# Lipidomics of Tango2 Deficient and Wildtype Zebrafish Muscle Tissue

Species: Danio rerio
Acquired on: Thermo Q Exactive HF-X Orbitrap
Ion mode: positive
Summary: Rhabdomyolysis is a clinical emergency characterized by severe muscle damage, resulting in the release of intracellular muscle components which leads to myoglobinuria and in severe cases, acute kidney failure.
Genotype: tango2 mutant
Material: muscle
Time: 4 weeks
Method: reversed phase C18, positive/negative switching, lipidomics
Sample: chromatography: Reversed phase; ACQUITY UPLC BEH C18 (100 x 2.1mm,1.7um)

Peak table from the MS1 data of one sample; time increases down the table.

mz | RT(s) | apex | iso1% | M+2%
605.417 | 500 | 4.0e6 | 36 | -
701.430 | 500 | 3.4e6 | 37 | -
1572.430 | 500 | 3.1e6 | - | -
335.258 | 500 | 3.0e6 | - | -
583.436 | 500 | 2.4e6 | - | -
1869.507 | 500 | 1.9e6 | - | -
866.570 | 501 | 2.4e7 | 50 | 15
788.559 | 501 | 1.4e7 | 59 | -
623.386 | 501 | 7.2e6 | 53 | -
739.506 | 501 | 4.0e6 | - | -
664.491 | 501 | 3.5e6 | - | -
567.323 | 501 | 2.9e6 | - | -
717.406 | 501 | 2.3e6 | - | -
1755.727 | 501 | 2.0e6 | - | -
884.577 | 503 | 3.5e7 | 54 | 15
1706.119 | 503 | 9.0e6 | 95 | 69
841.478 | 503 | 6.2e6 | 46 | -
796.548 | 503 | 4.2e6 | 45 | -
605.376 | 503 | 3.9e6 | 49 | -
1799.485 | 503 | 2.7e6 | - | -
343.295 | 503 | 2.5e6 | - | -
1506.055 | 503 | 2.5e6 | 76 | -
980.492 | 503 | 1.9e6 | - | -
1756.133 | 504 | 4.3e7 | 123 | 73
790.538 | 504 | 3.6e7 | 47 | -
916.526 | 504 | 3.0e7 | 62 | 26
1732.133 | 504 | 1.5e7 | 116 | 73
661.438 | 504 | 1.4e7 | 54 | 12
1664.068 | 504 | 8.4e6 | 124 | 56
1644.101 | 504 | 4.4e6 | 73 | 46
1762.140 | 504 | 3.4e6 | 84 | -
668.371 | 504 | 2.8e6 | - | -
661.528 | 504 | 2.2e6 | - | -
691.510 | 504 | 2.0e6 | - | -
1680.100 | 504 | 2.0e6 | - | -
549.313 | 504 | 1.9e6 | - | -
1632.100 | 505 | 1.4e7 | 112 | -
750.504 | 505 | 9.0e6 | 43 | -
639.582 | 505 | 4.5e6 | 41 | -
734.530 | 505 | 3.2e6 | - | -
657.593 | 505 | 2.2e6 | - | -
870.565 | 505 | 2.1e6 | - | -
1134.311 | 505 | 2.0e6 | - | -
1682.118 | 507 | 2.1e7 | 101 | 63
1532.071 | 507 | 6.1e6 | 86 | -
850.577 | 507 | 5.9e6 | 59 | -
1709.135 | 507 | 4.8e6 | 69 | -
1651.447 | 507 | 2.9e6 | - | -
792.511 | 507 | 2.6e6 | 43 | -
876.552 | 508 | 3.2e7 | 54 | -
808.489 | 508 | 1.2e7 | 48 | -
892.525 | 508 | 7.4e6 | 60 | 25
1572.004 | 508 | 7.3e6 | 90 | 45
712.528 | 508 | 4.4e6 | 47 | -
763.509 | 508 | 3.8e6 | - | -
1502.410 | 508 | 3.8e6 | - | -
824.462 | 508 | 2.2e6 | - | -
1658.115 | 510 | 1.8e7 | 108 | 63
1540.037 | 510 | 3.3e6 | 110 | -
1564.095 | 510 | 2.0e6 | - | -
1558.086 | 511 | 3.8e7 | 98 | -
776.520 | 511 | 3.6e7 | 44 | -
760.546 | 511 | 9.0e6 | 46 | -
767.460 | 511 | 7.6e6 | 55 | -
1508.070 | 511 | 7.5e6 | - | -
792.490 | 511 | 6.9e6 | 36 | -
868.521 | 511 | 4.0e6 | 53 | -
1510.079 | 511 | 3.3e6 | - | -
1580.065 | 511 | 2.0e6 | - | -
842.510 | 512 | 2.8e7 | 54 | 16
810.562 | 512 | 2.7e7 | 56 | 22
833.578 | 512 | 1.2e7 | - | -
1590.053 | 512 | 9.9e6 | 95 | -
663.418 | 512 | 3.9e6 | 50 | -
783.435 | 512 | 2.7e6 | - | -
703.409 | 512 | 2.5e6 | - | -
1521.070 | 512 | 2.2e6 | - | -
717.446 | 512 | 2.2e6 | 62 | -
738.544 | 514 | 1.4e7 | 53 | -
591.360 | 514 | 7.2e6 | 41 | -
882.523 | 514 | 6.8e6 | - | -
623.385 | 514 | 5.1e6 | - | -
653.443 | 514 | 3.7e6 | - | -
535.296 | 514 | 3.1e6 | - | -
1720.469 | 514 | 2.6e6 | - | -
1668.081 | 514 | 2.4e6 | - | -
592.456 | 514 | 1.9e6 | - | -
366.373 | 515 | 3.0e7 | 25 | -
1640.066 | 515 | 2.1e7 | 107 | 63
597.488 | 515 | 1.4e7 | 46 | 12
824.523 | 515 | 9.2e6 | 48 | -
1622.018 | 515 | 6.8e6 | 107 | 56
1798.486 | 515 | 3.6e6 | - | -
634.480 | 515 | 3.5e6 | - | -
684.506 | 515 | 3.2e6 | - | -
349.346 | 515 | 3.1e6 | - | -
691.540 | 515 | 3.0e6 | - | -
857.518 | 515 | 2.7e6 | - | -
864.514 | 515 | 2.6e6 | - | -
772.549 | 515 | 2.0e6 | - | -
